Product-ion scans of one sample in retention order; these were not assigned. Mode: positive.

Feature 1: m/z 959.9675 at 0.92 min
957.990 : 1.00, 922.006 : 0.47, 153.991 : 0.20, 565.981 : 0.19, 618.660 : 0.19, 212.915 : 0.19, 709.043 : 0.19, 812.653 : 0.16, 808.987 : 0.16, 234.908 : 0.15

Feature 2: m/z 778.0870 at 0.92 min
693.992 : 1.00, 694.988 : 0.25, 134.992 : 0.22, 339.941 : 0.22, 297.928 : 0.22, 736.037 : 0.21, 269.931 : 0.19, 347.989 : 0.18, 241.955 : 0.17, 357.953 : 0.17

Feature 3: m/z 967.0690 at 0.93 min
922.012 : 1.00, 923.016 : 0.30, 305.989 : 0.12, 312.878 : 0.12, 921.916 : 0.12, 227.915 : 0.10, 565.986 : 0.10, 175.990 : 0.09, 921.500 : 0.09, 388.929 : 0.09

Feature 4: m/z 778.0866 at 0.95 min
693.992 : 1.00, 736.042 : 0.31, 694.996 : 0.29, 561.967 : 0.18, 226.916 : 0.17, 459.836 : 0.17, 155.002 : 0.15, 228.911 : 0.13, 441.054 : 0.13, 156.962 : 0.13

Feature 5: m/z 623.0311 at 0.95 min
623.029 : 1.00, 243.941 : 0.74, 246.926 : 0.56, 245.939 : 0.43, 413.991 : 0.38, 229.923 : 0.37, 230.932 : 0.37, 269.943 : 0.37, 475.992 : 0.35, 227.928 : 0.34

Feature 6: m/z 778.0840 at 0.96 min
693.991 : 1.00, 736.043 : 0.39, 225.931 : 0.16, 694.986 : 0.13, 579.998 : 0.13, 737.027 : 0.11, 544.438 : 0.11, 446.889 : 0.10, 619.877 : 0.10, 82.949 : 0.10

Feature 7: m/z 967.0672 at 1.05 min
922.021 : 1.00, 923.024 : 0.36, 677.975 : 0.30, 245.939 : 0.17, 248.925 : 0.16, 494.468 : 0.14, 444.817 : 0.13, 287.979 : 0.13, 573.795 : 0.13, 176.887 : 0.10

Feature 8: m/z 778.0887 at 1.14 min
693.993 : 1.00, 736.059 : 0.22, 449.957 : 0.16, 234.961 : 0.16, 429.956 : 0.14, 266.018 : 0.13, 198.955 : 0.12, 133.000 : 0.12, 434.919 : 0.11, 461.006 : 0.11

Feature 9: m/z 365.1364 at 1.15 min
365.139 : 1.00, 105.033 : 0.20, 211.104 : 0.08, 327.856 : 0.08, 277.057 : 0.08, 147.987 : 0.07, 237.099 : 0.07, 245.896 : 0.07, 263.042 : 0.07, 321.103 : 0.06

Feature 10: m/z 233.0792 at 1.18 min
233.081 : 1.00, 162.972 : 0.31, 84.961 : 0.31, 143.995 : 0.17, 193.008 : 0.13, 209.008 : 0.11, 190.965 : 0.10, 162.011 : 0.09, 165.005 : 0.09, 163.037 : 0.08

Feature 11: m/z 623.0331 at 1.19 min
246.919 : 1.00, 623.040 : 0.91, 229.920 : 0.84, 351.961 : 0.67, 539.994 : 0.64, 228.897 : 0.61, 333.946 : 0.61, 267.941 : 0.59, 212.915 : 0.58, 168.003 : 0.53

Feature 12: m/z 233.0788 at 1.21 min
233.078 : 1.00, 84.959 : 0.36, 125.989 : 0.29, 181.039 : 0.25, 193.002 : 0.22, 113.963 : 0.14, 105.036 : 0.13, 143.999 : 0.11, 208.969 : 0.11, 162.968 : 0.11

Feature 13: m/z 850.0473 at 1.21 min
807.998 : 1.00, 809.007 : 0.18, 850.045 : 0.13, 675.976 : 0.06, 245.934 : 0.05, 563.962 : 0.04, 175.989 : 0.04, 523.961 : 0.04, 319.934 : 0.03, 225.930 : 0.03

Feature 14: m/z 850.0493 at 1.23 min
807.999 : 1.00, 809.002 : 0.17, 212.918 : 0.11, 675.984 : 0.10, 227.926 : 0.08, 850.045 : 0.08, 245.932 : 0.08, 246.918 : 0.07, 175.987 : 0.07, 232.925 : 0.07

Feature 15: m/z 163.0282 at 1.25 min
84.959 : 1.00, 105.033 : 0.29, 163.031 : 0.14, 125.986 : 0.11, 143.998 : 0.10, 127.078 : 0.09, 122.019 : 0.07, 85.961 : 0.07, 107.067 : 0.07, 118.950 : 0.06

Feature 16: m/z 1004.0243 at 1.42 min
943.990 : 1.00, 349.199 : 0.11, 944.995 : 0.11, 698.795 : 0.10, 167.939 : 0.09, 154.045 : 0.08, 921.990 : 0.08, 775.780 : 0.08, 84.962 : 0.08, 126.026 : 0.07

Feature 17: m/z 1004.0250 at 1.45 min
943.985 : 1.00, 769.829 : 0.14, 533.917 : 0.13, 513.950 : 0.13, 847.781 : 0.11, 437.026 : 0.10, 693.929 : 0.10, 361.928 : 0.10, 832.712 : 0.10, 695.795 : 0.10

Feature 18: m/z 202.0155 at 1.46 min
113.964 : 1.00, 136.952 : 0.57, 118.939 : 0.50, 84.960 : 0.41, 98.976 : 0.30, 131.980 : 0.28, 75.049 : 0.25, 106.992 : 0.24, 142.999 : 0.24, 113.990 : 0.20

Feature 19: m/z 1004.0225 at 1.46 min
943.992 : 1.00, 944.987 : 0.42, 491.036 : 0.13, 230.926 : 0.12, 187.058 : 0.12, 471.114 : 0.12, 921.993 : 0.11, 272.917 : 0.10, 86.098 : 0.10, 84.082 : 0.09

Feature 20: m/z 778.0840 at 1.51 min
693.996 : 1.00, 736.036 : 0.53, 225.931 : 0.20, 297.920 : 0.16, 265.957 : 0.15, 778.089 : 0.14, 561.976 : 0.14, 189.935 : 0.14, 743.581 : 0.13, 254.971 : 0.12

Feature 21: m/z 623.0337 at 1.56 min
245.938 : 1.00, 475.990 : 0.85, 623.032 : 0.80, 540.005 : 0.74, 244.927 : 0.71, 225.929 : 0.66, 228.908 : 0.56, 289.938 : 0.54, 204.977 : 0.51, 274.932 : 0.48

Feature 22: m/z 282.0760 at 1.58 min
282.079 : 1.00, 182.060 : 0.91, 238.086 : 0.75, 210.057 : 0.56, 210.087 : 0.39, 193.002 : 0.17, 239.093 : 0.15, 131.000 : 0.12, 248.251 : 0.12, 255.069 : 0.11

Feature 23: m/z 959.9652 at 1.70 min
957.988 : 1.00, 250.915 : 0.24, 80.948 : 0.17, 471.793 : 0.16, 536.951 : 0.15, 713.954 : 0.14, 249.907 : 0.13, 802.638 : 0.12, 558.337 : 0.12, 155.001 : 0.11

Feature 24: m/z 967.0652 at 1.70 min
922.020 : 1.00, 483.508 : 0.18, 565.951 : 0.17, 923.038 : 0.17, 458.008 : 0.15, 595.219 : 0.12, 228.911 : 0.11, 461.418 : 0.11, 235.965 : 0.11, 633.908 : 0.11

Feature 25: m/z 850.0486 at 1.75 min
808.002 : 1.00, 675.984 : 0.25, 809.008 : 0.15, 850.052 : 0.10, 248.920 : 0.08, 227.926 : 0.07, 339.936 : 0.07, 250.911 : 0.07, 297.932 : 0.07, 431.943 : 0.06

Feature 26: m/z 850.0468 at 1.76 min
808.005 : 1.00, 809.003 : 0.16, 850.047 : 0.12, 227.926 : 0.06, 675.975 : 0.05, 810.006 : 0.04, 236.963 : 0.04, 563.971 : 0.04, 319.927 : 0.04, 429.948 : 0.03

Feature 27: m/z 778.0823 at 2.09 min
693.999 : 1.00, 736.034 : 0.60, 243.944 : 0.43, 225.930 : 0.24, 156.941 : 0.21, 330.818 : 0.16, 350.065 : 0.16, 654.994 : 0.16, 694.993 : 0.15, 224.914 : 0.14

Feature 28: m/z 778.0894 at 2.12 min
693.986 : 1.00, 225.929 : 0.31, 736.059 : 0.20, 458.894 : 0.18, 286.018 : 0.15, 195.102 : 0.13, 695.397 : 0.13, 374.855 : 0.12, 479.041 : 0.12, 565.958 : 0.12

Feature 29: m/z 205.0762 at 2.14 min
84.959 : 1.00, 163.030 : 0.30, 145.017 : 0.19, 102.972 : 0.14, 105.029 : 0.13, 181.038 : 0.13, 188.035 : 0.11, 136.954 : 0.08, 100.952 : 0.08, 186.960 : 0.07

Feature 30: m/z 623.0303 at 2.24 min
623.039 : 1.00, 227.928 : 0.56, 373.965 : 0.41, 228.911 : 0.38, 455.980 : 0.35, 558.018 : 0.32, 540.006 : 0.26, 226.977 : 0.26, 393.974 : 0.22, 247.931 : 0.21

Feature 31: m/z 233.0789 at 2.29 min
233.081 : 1.00, 84.959 : 0.85, 125.988 : 0.32, 181.049 : 0.27, 145.020 : 0.20, 174.995 : 0.19, 162.007 : 0.18, 205.164 : 0.14, 155.077 : 0.13, 229.078 : 0.12

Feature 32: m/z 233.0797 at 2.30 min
233.079 : 1.00, 193.003 : 0.28, 190.965 : 0.25, 84.958 : 0.21, 162.969 : 0.21, 146.998 : 0.18, 116.960 : 0.17, 174.992 : 0.16, 125.986 : 0.14, 143.997 : 0.12

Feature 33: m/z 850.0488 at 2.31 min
808.001 : 1.00, 809.002 : 0.15, 227.925 : 0.14, 245.937 : 0.12, 675.985 : 0.09, 228.908 : 0.08, 850.061 : 0.07, 212.916 : 0.07, 299.925 : 0.07, 248.917 : 0.06

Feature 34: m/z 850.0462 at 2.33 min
808.000 : 1.00, 809.010 : 0.18, 319.932 : 0.12, 228.911 : 0.11, 245.937 : 0.10, 675.988 : 0.10, 850.036 : 0.10, 299.930 : 0.09, 212.917 : 0.08, 225.931 : 0.07

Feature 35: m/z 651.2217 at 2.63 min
337.104 : 1.00, 338.108 : 0.36, 294.950 : 0.13, 292.884 : 0.12, 322.086 : 0.12, 498.907 : 0.12, 400.070 : 0.12, 451.950 : 0.12, 209.915 : 0.11, 612.114 : 0.11

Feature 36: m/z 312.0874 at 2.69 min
149.060 : 1.00, 312.091 : 0.75, 105.033 : 0.29, 268.063 : 0.24, 198.092 : 0.22, 196.080 : 0.19, 240.101 : 0.19, 208.040 : 0.16, 224.072 : 0.13, 298.068 : 0.12

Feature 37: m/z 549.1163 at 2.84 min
279.092 : 1.00, 204.045 : 0.24, 124.087 : 0.23, 156.012 : 0.18, 186.034 : 0.15, 280.095 : 0.14, 108.044 : 0.06, 213.114 : 0.05, 281.091 : 0.04, 92.049 : 0.03

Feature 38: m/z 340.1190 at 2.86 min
340.120 : 1.00, 182.061 : 0.60, 282.076 : 0.56, 210.056 : 0.28, 254.047 : 0.15, 338.110 : 0.13, 163.075 : 0.07, 183.063 : 0.07, 235.066 : 0.06, 283.084 : 0.06

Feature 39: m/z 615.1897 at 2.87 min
337.105 : 1.00, 301.074 : 0.14, 338.104 : 0.12, 613.345 : 0.07, 302.076 : 0.04, 335.182 : 0.03, 102.057 : 0.03, 299.027 : 0.03, 339.153 : 0.03, 454.212 : 0.03

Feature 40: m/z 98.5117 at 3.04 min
96.009 : 1.00, 87.004 : 0.65, 86.018 : 0.17, 95.010 : 0.17, 88.006 : 0.14, 81.023 : 0.14, 85.023 : 0.13, 89.065 : 0.04

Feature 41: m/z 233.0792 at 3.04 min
233.081 : 1.00, 93.069 : 0.11, 173.091 : 0.11, 180.019 : 0.09, 112.088 : 0.09, 147.009 : 0.09, 145.017 : 0.09, 217.126 : 0.09, 183.012 : 0.09, 133.926 : 0.08

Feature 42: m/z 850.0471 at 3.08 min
808.001 : 1.00, 809.011 : 0.18, 675.984 : 0.12, 227.924 : 0.06, 850.056 : 0.05, 210.921 : 0.05, 245.935 : 0.04, 248.917 : 0.04, 810.019 : 0.04, 236.962 : 0.04

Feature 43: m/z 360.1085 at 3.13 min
163.077 : 1.00, 314.068 : 0.99, 332.075 : 0.60, 268.062 : 0.51, 184.073 : 0.24, 105.032 : 0.21, 296.058 : 0.21, 315.072 : 0.16, 143.067 : 0.13, 269.062 : 0.13

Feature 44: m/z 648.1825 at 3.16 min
333.065 : 1.00, 337.106 : 0.54, 335.061 : 0.49, 334.067 : 0.40, 338.106 : 0.09, 336.064 : 0.05

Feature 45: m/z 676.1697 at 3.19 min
366.097 : 1.00, 333.065 : 0.82, 365.136 : 0.47, 337.107 : 0.40, 367.095 : 0.33, 334.067 : 0.15, 335.070 : 0.11, 506.974 : 0.09, 356.991 : 0.08, 368.103 : 0.08

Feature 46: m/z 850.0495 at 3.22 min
808.002 : 1.00, 809.011 : 0.28, 228.909 : 0.19, 245.938 : 0.18, 227.925 : 0.16, 299.927 : 0.13, 225.935 : 0.09, 850.045 : 0.09, 212.918 : 0.08, 563.981 : 0.08

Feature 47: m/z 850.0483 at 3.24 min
807.999 : 1.00, 675.987 : 0.17, 850.040 : 0.10, 810.002 : 0.10, 808.991 : 0.09, 227.925 : 0.08, 563.966 : 0.08, 245.939 : 0.06, 175.988 : 0.05, 471.957 : 0.05

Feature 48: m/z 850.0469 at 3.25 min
808.005 : 1.00, 809.013 : 0.21, 675.983 : 0.20, 245.940 : 0.14, 247.932 : 0.08, 850.039 : 0.08, 694.004 : 0.07, 523.955 : 0.07, 212.916 : 0.06, 543.964 : 0.06

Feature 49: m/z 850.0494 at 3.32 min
808.001 : 1.00, 808.997 : 0.22, 175.988 : 0.13, 543.970 : 0.06, 228.911 : 0.06, 451.954 : 0.06, 850.042 : 0.06, 225.937 : 0.05, 655.971 : 0.05, 431.951 : 0.05

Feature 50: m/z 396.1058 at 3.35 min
396.109 : 1.00, 179.003 : 0.11, 118.085 : 0.10, 269.017 : 0.05, 124.987 : 0.05, 187.034 : 0.05, 292.010 : 0.04, 131.000 : 0.04, 202.078 : 0.04, 85.013 : 0.04

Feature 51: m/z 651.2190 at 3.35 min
278.191 : 1.00, 337.106 : 0.34, 233.133 : 0.21, 279.195 : 0.16, 191.087 : 0.12, 234.136 : 0.11, 117.070 : 0.11, 205.099 : 0.09, 218.110 : 0.08, 193.099 : 0.06

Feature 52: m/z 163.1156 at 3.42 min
163.115 : 1.00, 105.033 : 0.88, 149.060 : 0.28, 75.025 : 0.23, 145.100 : 0.21, 127.096 : 0.20, 89.043 : 0.18, 93.037 : 0.18, 128.055 : 0.18, 119.042 : 0.11

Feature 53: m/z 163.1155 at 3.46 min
105.033 : 1.00, 163.114 : 0.80, 75.027 : 0.57, 149.066 : 0.47, 145.107 : 0.38, 137.056 : 0.37, 85.046 : 0.30, 127.096 : 0.30, 145.065 : 0.27, 151.070 : 0.23

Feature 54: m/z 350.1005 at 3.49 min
350.102 : 1.00, 348.083 : 0.17, 295.102 : 0.11, 125.000 : 0.10, 219.016 : 0.10, 291.122 : 0.09, 171.104 : 0.08, 266.120 : 0.08, 292.964 : 0.08, 322.048 : 0.08

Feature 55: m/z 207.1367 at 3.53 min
207.136 : 1.00, 87.045 : 0.25, 162.104 : 0.08, 145.065 : 0.07, 88.049 : 0.06, 105.033 : 0.06, 203.015 : 0.06, 152.969 : 0.04

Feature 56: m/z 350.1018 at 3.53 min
350.099 : 1.00, 330.280 : 0.17, 117.969 : 0.14, 166.931 : 0.13, 191.026 : 0.13, 131.001 : 0.12, 133.007 : 0.12, 233.073 : 0.12, 182.094 : 0.12, 346.981 : 0.12

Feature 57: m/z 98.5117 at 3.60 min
96.009 : 1.00, 87.004 : 0.54, 86.005 : 0.27, 90.028 : 0.21, 94.026 : 0.14, 88.019 : 0.13, 81.068 : 0.09, 88.006 : 0.09

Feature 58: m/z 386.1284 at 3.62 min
386.130 : 1.00, 229.106 : 0.32, 230.109 : 0.28, 172.081 : 0.16, 231.118 : 0.15, 186.102 : 0.15, 106.066 : 0.12, 179.004 : 0.12, 231.100 : 0.11, 295.061 : 0.11

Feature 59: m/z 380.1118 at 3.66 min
380.109 : 1.00, 306.051 : 0.22, 244.078 : 0.21, 312.131 : 0.17, 176.944 : 0.16, 283.053 : 0.15, 133.085 : 0.14, 248.995 : 0.14, 275.027 : 0.13, 344.202 : 0.13

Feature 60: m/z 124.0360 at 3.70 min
124.039 : 1.00, 84.959 : 0.27, 102.968 : 0.18, 116.975 : 0.15, 108.047 : 0.09, 80.049 : 0.08, 96.042 : 0.04

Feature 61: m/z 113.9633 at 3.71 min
113.962 : 1.00, 90.948 : 0.55

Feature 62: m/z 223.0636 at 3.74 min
184.991 : 1.00, 209.014 : 0.84, 206.957 : 0.81, 121.040 : 0.77, 87.043 : 0.66, 121.104 : 0.61, 197.013 : 0.59, 84.959 : 0.58, 141.050 : 0.56, 192.071 : 0.56

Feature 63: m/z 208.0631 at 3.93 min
184.112 : 1.00, 208.062 : 0.40, 206.059 : 0.38, 197.061 : 0.24, 88.989 : 0.17, 167.079 : 0.17, 195.053 : 0.15, 133.099 : 0.15, 93.070 : 0.14, 192.103 : 0.12

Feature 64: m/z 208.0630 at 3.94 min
208.064 : 1.00, 184.112 : 0.86, 197.060 : 0.42, 98.988 : 0.22, 206.065 : 0.21, 113.059 : 0.19, 165.112 : 0.18, 179.118 : 0.17, 185.114 : 0.17, 139.053 : 0.17

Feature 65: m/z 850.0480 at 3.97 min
808.000 : 1.00, 675.983 : 0.38, 850.043 : 0.16, 319.935 : 0.15, 227.926 : 0.15, 212.916 : 0.15, 655.974 : 0.15, 809.016 : 0.13, 563.972 : 0.10, 543.963 : 0.08

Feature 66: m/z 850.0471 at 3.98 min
808.000 : 1.00, 850.042 : 0.17, 246.922 : 0.16, 809.007 : 0.16, 227.923 : 0.14, 675.998 : 0.14, 563.969 : 0.11, 248.918 : 0.10, 372.835 : 0.08, 563.855 : 0.07

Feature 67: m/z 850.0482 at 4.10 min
807.999 : 1.00, 808.999 : 0.26, 227.930 : 0.23, 248.911 : 0.20, 675.992 : 0.18, 246.926 : 0.12, 234.969 : 0.12, 319.940 : 0.12, 339.940 : 0.10, 563.970 : 0.10

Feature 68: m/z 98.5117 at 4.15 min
87.003 : 1.00, 96.009 : 1.00, 77.993 : 0.18, 88.023 : 0.17, 94.029 : 0.15, 88.953 : 0.12

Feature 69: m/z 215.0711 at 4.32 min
184.113 : 1.00, 212.109 : 0.96, 215.072 : 0.56, 204.064 : 0.36, 162.090 : 0.33, 113.962 : 0.23, 190.086 : 0.22, 144.079 : 0.19, 147.066 : 0.18, 156.079 : 0.16

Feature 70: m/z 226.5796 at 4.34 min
184.113 : 1.00, 215.070 : 0.69, 204.062 : 0.68, 105.033 : 0.67, 109.099 : 0.50, 200.036 : 0.43, 182.098 : 0.38, 186.120 : 0.35, 206.970 : 0.30, 178.070 : 0.29

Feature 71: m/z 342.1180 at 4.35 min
163.075 : 1.00, 105.034 : 0.81, 325.257 : 0.20, 268.094 : 0.15, 334.109 : 0.13, 342.114 : 0.13, 206.202 : 0.12, 197.042 : 0.11, 197.015 : 0.11, 176.061 : 0.10

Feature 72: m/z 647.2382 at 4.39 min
336.122 : 1.00, 334.105 : 0.33, 337.123 : 0.27, 335.104 : 0.06, 338.130 : 0.04, 337.036 : 0.03, 149.059 : 0.03, 308.094 : 0.03, 306.084 : 0.03, 268.088 : 0.02

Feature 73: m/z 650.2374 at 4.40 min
336.123 : 1.00, 337.110 : 0.37, 334.107 : 0.31, 338.114 : 0.07, 335.111 : 0.05

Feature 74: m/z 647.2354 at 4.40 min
336.122 : 1.00, 334.105 : 0.35, 337.118 : 0.28, 335.109 : 0.11, 338.110 : 0.04, 335.907 : 0.03, 352.120 : 0.03, 181.054 : 0.03, 312.830 : 0.03, 109.106 : 0.03

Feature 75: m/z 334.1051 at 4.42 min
149.060 : 1.00, 334.108 : 0.21, 105.034 : 0.17, 150.062 : 0.10, 265.105 : 0.05, 269.101 : 0.05, 173.063 : 0.04, 211.026 : 0.04, 188.024 : 0.04, 285.049 : 0.04

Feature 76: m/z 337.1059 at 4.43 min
337.107 : 1.00, 335.224 : 0.04, 335.103 : 0.02, 261.940 : 0.01, 186.987 : 0.01, 161.052 : 0.01, 227.081 : 0.01, 106.036 : 0.01, 204.939 : 0.01, 250.115 : 0.01

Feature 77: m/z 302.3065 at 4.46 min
302.310 : 1.00, 205.042 : 0.21, 88.074 : 0.19, 268.021 : 0.19, 173.103 : 0.16, 159.052 : 0.16, 185.089 : 0.16, 100.990 : 0.15, 214.953 : 0.15, 262.968 : 0.15

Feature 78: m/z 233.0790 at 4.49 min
233.081 : 1.00, 211.012 : 0.12, 210.065 : 0.10, 125.988 : 0.10, 147.996 : 0.10, 137.058 : 0.07, 161.910 : 0.07, 194.022 : 0.07, 158.926 : 0.07, 101.059 : 0.07

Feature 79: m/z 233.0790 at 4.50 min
233.082 : 1.00, 188.970 : 0.12, 131.009 : 0.12, 80.948 : 0.12, 157.969 : 0.12, 181.126 : 0.11, 195.062 : 0.11, 97.990 : 0.11, 121.031 : 0.10, 179.076 : 0.10

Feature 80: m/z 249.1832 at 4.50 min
249.186 : 1.00, 132.888 : 0.16, 215.059 : 0.13, 184.945 : 0.12, 207.140 : 0.12, 211.031 : 0.11, 226.075 : 0.10, 227.013 : 0.10, 80.950 : 0.10, 149.009 : 0.10

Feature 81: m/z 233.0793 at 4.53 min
233.081 : 1.00, 137.099 : 0.15, 161.024 : 0.14, 149.010 : 0.12, 105.033 : 0.11, 99.079 : 0.11, 218.065 : 0.11, 127.008 : 0.10, 211.981 : 0.10, 144.001 : 0.10

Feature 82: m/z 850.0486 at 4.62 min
808.006 : 1.00, 809.017 : 0.22, 543.953 : 0.13, 583.983 : 0.13, 411.933 : 0.13, 695.981 : 0.12, 628.976 : 0.10, 248.928 : 0.10, 299.928 : 0.10, 563.961 : 0.09

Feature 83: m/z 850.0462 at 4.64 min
808.004 : 1.00, 808.994 : 0.27, 175.987 : 0.24, 675.979 : 0.18, 245.937 : 0.15, 174.089 : 0.12, 236.963 : 0.11, 95.052 : 0.11, 655.984 : 0.10, 431.955 : 0.10

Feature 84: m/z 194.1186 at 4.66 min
194.120 : 1.00, 135.043 : 0.30, 164.987 : 0.14, 100.990 : 0.14, 115.006 : 0.14, 167.072 : 0.13, 116.049 : 0.12, 151.937 : 0.11, 111.993 : 0.05, 111.969 : 0.04

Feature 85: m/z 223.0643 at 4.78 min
223.063 : 1.00, 149.021 : 0.72, 209.013 : 0.55, 207.033 : 0.46, 151.055 : 0.28, 147.081 : 0.27, 163.119 : 0.25, 97.994 : 0.23, 159.971 : 0.23, 165.008 : 0.23

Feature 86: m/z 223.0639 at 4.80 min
223.064 : 1.00, 207.031 : 0.95, 149.023 : 0.82, 209.014 : 0.50, 162.092 : 0.40, 191.001 : 0.37, 205.021 : 0.34, 141.961 : 0.31, 146.974 : 0.31, 192.016 : 0.31

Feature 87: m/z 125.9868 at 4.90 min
84.958 : 1.00, 114.046 : 0.13, 79.053 : 0.10, 84.044 : 0.09, 97.000 : 0.09, 94.004 : 0.08, 97.992 : 0.08, 81.067 : 0.08, 109.029 : 0.08, 117.959 : 0.07

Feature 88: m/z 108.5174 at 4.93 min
87.003 : 1.00, 77.999 : 0.15, 97.025 : 0.13, 87.028 : 0.11, 95.994 : 0.10, 105.039 : 0.08, 81.936 : 0.06

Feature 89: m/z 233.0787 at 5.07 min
233.082 : 1.00, 128.986 : 0.29, 156.956 : 0.13, 152.993 : 0.13, 164.942 : 0.13, 213.983 : 0.13, 134.010 : 0.12, 149.939 : 0.12, 148.941 : 0.11, 107.993 : 0.11

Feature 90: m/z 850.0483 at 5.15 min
808.003 : 1.00, 675.980 : 0.25, 245.940 : 0.16, 850.045 : 0.13, 543.968 : 0.12, 808.998 : 0.11, 228.906 : 0.10, 243.942 : 0.09, 236.960 : 0.08, 297.928 : 0.08

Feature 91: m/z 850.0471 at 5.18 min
808.003 : 1.00, 245.937 : 0.28, 675.980 : 0.17, 809.000 : 0.12, 212.913 : 0.11, 319.934 : 0.10, 655.976 : 0.10, 247.936 : 0.09, 564.945 : 0.09, 810.012 : 0.07

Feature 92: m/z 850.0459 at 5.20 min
808.003 : 1.00, 809.010 : 0.22, 675.986 : 0.10, 236.961 : 0.10, 850.056 : 0.07, 563.961 : 0.06, 212.919 : 0.05, 388.994 : 0.05, 513.235 : 0.05, 167.941 : 0.05

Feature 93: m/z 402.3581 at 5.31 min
283.265 : 1.00, 402.363 : 0.82, 284.265 : 0.24, 338.165 : 0.09, 201.052 : 0.08, 163.083 : 0.08, 369.135 : 0.06, 150.974 : 0.05, 265.183 : 0.05, 357.960 : 0.05

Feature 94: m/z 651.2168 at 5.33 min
337.103 : 1.00, 338.107 : 0.29, 339.110 : 0.16, 349.927 : 0.11, 373.013 : 0.09, 491.530 : 0.09, 306.767 : 0.08, 495.413 : 0.08, 291.157 : 0.08, 525.162 : 0.07

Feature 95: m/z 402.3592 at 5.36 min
283.259 : 1.00, 402.361 : 0.61, 216.063 : 0.12, 235.021 : 0.12, 267.016 : 0.12, 334.996 : 0.11, 303.006 : 0.10, 171.012 : 0.10, 202.953 : 0.09, 243.933 : 0.09

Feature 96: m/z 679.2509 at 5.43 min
365.139 : 1.00, 337.109 : 0.81, 151.884 : 0.21, 266.840 : 0.19, 489.519 : 0.18, 277.832 : 0.16, 310.889 : 0.16, 366.072 : 0.15, 552.193 : 0.15, 336.196 : 0.14

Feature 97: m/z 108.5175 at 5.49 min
87.003 : 1.00, 96.008 : 0.86, 78.000 : 0.13, 96.028 : 0.08, 87.028 : 0.07, 87.066 : 0.07, 105.035 : 0.07, 105.011 : 0.04

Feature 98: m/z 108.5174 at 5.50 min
87.003 : 1.00, 96.010 : 0.91, 77.999 : 0.21, 105.018 : 0.16, 76.017 : 0.08, 100.111 : 0.05

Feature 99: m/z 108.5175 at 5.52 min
87.004 : 1.00, 96.009 : 0.87, 82.995 : 0.16, 107.016 : 0.15, 97.000 : 0.13, 105.014 : 0.12, 98.012 : 0.10, 86.006 : 0.08, 87.037 : 0.08, 99.018 : 0.06

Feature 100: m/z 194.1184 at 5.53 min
194.118 : 1.00, 152.950 : 0.17, 165.008 : 0.15, 93.029 : 0.13, 117.093 : 0.13, 95.084 : 0.12, 183.019 : 0.12, 189.043 : 0.10, 136.042 : 0.09, 153.053 : 0.09

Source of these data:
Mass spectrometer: maXis
Run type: pooled QC
Dataset: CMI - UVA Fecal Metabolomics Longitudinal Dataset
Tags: CMI, GNPS, Fecal, Metabolomics
